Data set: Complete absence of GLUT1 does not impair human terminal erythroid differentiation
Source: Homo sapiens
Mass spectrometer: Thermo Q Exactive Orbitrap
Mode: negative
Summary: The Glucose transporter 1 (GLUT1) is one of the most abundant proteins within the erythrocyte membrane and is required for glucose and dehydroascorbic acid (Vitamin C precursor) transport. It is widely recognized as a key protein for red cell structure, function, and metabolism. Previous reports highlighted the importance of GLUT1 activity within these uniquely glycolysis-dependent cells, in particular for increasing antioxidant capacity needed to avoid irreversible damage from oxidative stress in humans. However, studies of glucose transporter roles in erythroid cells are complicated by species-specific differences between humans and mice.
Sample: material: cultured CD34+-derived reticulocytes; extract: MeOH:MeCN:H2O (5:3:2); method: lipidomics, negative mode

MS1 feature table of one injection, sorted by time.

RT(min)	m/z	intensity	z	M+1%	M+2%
1.30	174.113	1.9e4	-	-	-
1.30	281.176	1.2e4	-	-	-
1.30	308.162	9.6e3	-	-	-
1.30	201.077	8.7e3	-	-	-
1.30	128.070	8.6e3	-	-	-
1.30	201.035	7.5e3	-	-	-
1.31	151.039	5.0e4	-	-	-
1.31	271.941	2.3e4	-	-	-
1.31	241.119	1.0e4	-	-	-
1.31	246.125	1.0e4	-	-	-
1.31	211.097	1.0e4	-	-	-
1.31	255.160	9.9e3	-	-	-
1.31	235.145	9.4e3	-	-	-
1.32	166.063	1.0e5	-	-	-
1.32	1176.180	1.6e4	-	-	-
1.32	203.999	1.1e4	-	-	-
1.32	235.120	1.1e4	-	-	-
1.32	181.086	1.0e4	-	-	-
1.33	475.201	1.6e5	1	28	-
1.33	243.196	3.9e4	-	-	-
1.33	417.228	1.9e4	-	-	-
1.33	969.190	9.7e3	-	-	-
1.33	157.050	9.1e3	-	-	-
1.33	267.135	7.9e3	-	-	-
1.33	427.234	6.5e4	-	-	-
1.33	487.255	4.0e4	1	32	-
1.33	327.135	1.3e4	-	-	-
1.33	815.179	1.1e4	-	-	-
1.33	238.120	9.8e3	-	-	-
1.33	376.988	9.3e3	-	-	-
1.33	818.158	9.0e3	-	-	-
1.33	950.165	8.6e3	-	-	-
1.34	193.086	1.2e5	1	10	-
1.34	490.230	1.8e4	-	-	-
1.35	202.987	2.1e4	-	-	-
1.35	237.973	1.6e4	-	-	-
1.35	311.187	7.2e4	-	-	-
1.35	243.160	4.4e4	-	-	-
1.35	1178.178	9.8e3	-	-	-
1.36	349.202	9.4e4	1	23	-
